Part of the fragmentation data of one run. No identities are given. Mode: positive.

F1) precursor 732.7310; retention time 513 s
s (above 50% of base peak): 89.0609, 133.0880
m (10-50%): 87.0453, 102.0690, 177.1153
w (below 10%): 85.0660, 87.0635, 101.0611, 117.0927, 124.0825, 129.0930, 131.0723, 146.0960, 147.1039, 591.5471

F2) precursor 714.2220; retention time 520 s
s (above 50% of base peak): 89.0610, 133.0881
m (10-50%): 87.0453, 101.0612, 102.0691, 177.1153
w (below 10%): 85.0660, 109.0770, 117.0927, 124.0826, 129.0930, 131.0723, 147.1039, 221.1425

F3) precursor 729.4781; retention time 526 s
s (above 50% of base peak): 89.0610, 133.0881
m (10-50%): 87.0453, 101.0612, 102.0691, 177.1153
w (below 10%): 85.0660, 87.0635, 90.0644, 117.0928, 124.0826, 129.0929, 131.0723, 134.0913, 147.1039

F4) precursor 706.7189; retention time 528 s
s (above 50% of base peak): 89.0610, 133.0881
m (10-50%): 87.0453, 101.0613, 177.1154
w (below 10%): 85.0661, 90.0644, 102.0691, 117.0929, 124.0826, 129.0932, 131.0724, 134.0916, 147.1040, 191.1313, 221.1424

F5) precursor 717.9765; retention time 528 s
s (above 50% of base peak): 89.0610, 133.0881
m (10-50%): 87.0453, 101.0612, 102.0691, 177.1153
w (below 10%): 85.0660, 90.0644, 103.0769, 117.0928, 124.0826, 129.0930, 131.0723, 147.1040, 191.1313, 221.1425

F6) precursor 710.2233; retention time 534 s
s (above 50% of base peak): 89.0611, 133.0882
m (10-50%): 87.0454, 101.0613, 177.1155
w (below 10%): 85.0661, 87.0636, 102.0692, 103.0770, 117.0930, 129.0932, 131.0725, 147.1041, 191.1314

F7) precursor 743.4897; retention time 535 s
s (above 50% of base peak): 89.0610, 133.0881
m (10-50%): 87.0453, 101.0612, 177.1154
w (below 10%): 85.0660, 87.0636, 90.0644, 102.0692, 103.0770, 117.0929, 124.0826, 129.0930, 131.0725, 134.0915, 147.1041

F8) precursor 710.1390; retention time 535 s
s (above 50% of base peak): 89.0610, 133.0881
m (10-50%): 87.0453, 101.0612, 177.1153
w (below 10%): 85.0660, 87.0635, 102.0691, 103.0769, 109.0769, 117.0929, 124.0826, 129.0930, 147.1040, 173.1204, 191.1312

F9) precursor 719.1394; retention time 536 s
s (above 50% of base peak): 89.0610, 133.0881
m (10-50%): 87.0453, 101.0612, 177.1153
w (below 10%): 85.0661, 102.0691, 103.0769, 109.0771, 117.0928, 124.0827, 129.0930, 131.0723, 147.1040

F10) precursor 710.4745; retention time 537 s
s (above 50% of base peak): 89.0610, 133.0882
m (10-50%): 87.0453, 101.0613, 102.0691, 177.1153
w (below 10%): 85.0661, 87.0635, 90.0644, 103.0770, 109.0770, 117.0930, 124.0826, 129.0931, 131.0725, 134.0916, 147.1041, 191.1313

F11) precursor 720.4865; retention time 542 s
s (above 50% of base peak): 89.0611, 133.0882
m (10-50%): 87.0454, 101.0613, 177.1155
w (below 10%): 85.0661, 87.0636, 102.0692, 103.0770, 109.0771, 117.0930, 129.0932, 147.1041, 173.1205, 191.1314

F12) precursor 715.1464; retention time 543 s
s (above 50% of base peak): 89.0616, 133.0890
m (10-50%): 87.0459, 89.0546, 101.0619, 129.0939, 177.1166
w (below 10%): 85.0666, 87.0392, 87.0640, 90.0651, 102.0698, 103.0776, 117.0936, 133.0763, 147.1050, 191.1325

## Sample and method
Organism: Escherichia coli
Mass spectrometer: Orbitrap ID-X
Study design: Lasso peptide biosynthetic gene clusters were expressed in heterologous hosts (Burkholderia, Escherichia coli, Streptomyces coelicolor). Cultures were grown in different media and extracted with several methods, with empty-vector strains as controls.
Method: Orbitrap ID-X LC-MS/MS
Extract: XAD resin
Dataset: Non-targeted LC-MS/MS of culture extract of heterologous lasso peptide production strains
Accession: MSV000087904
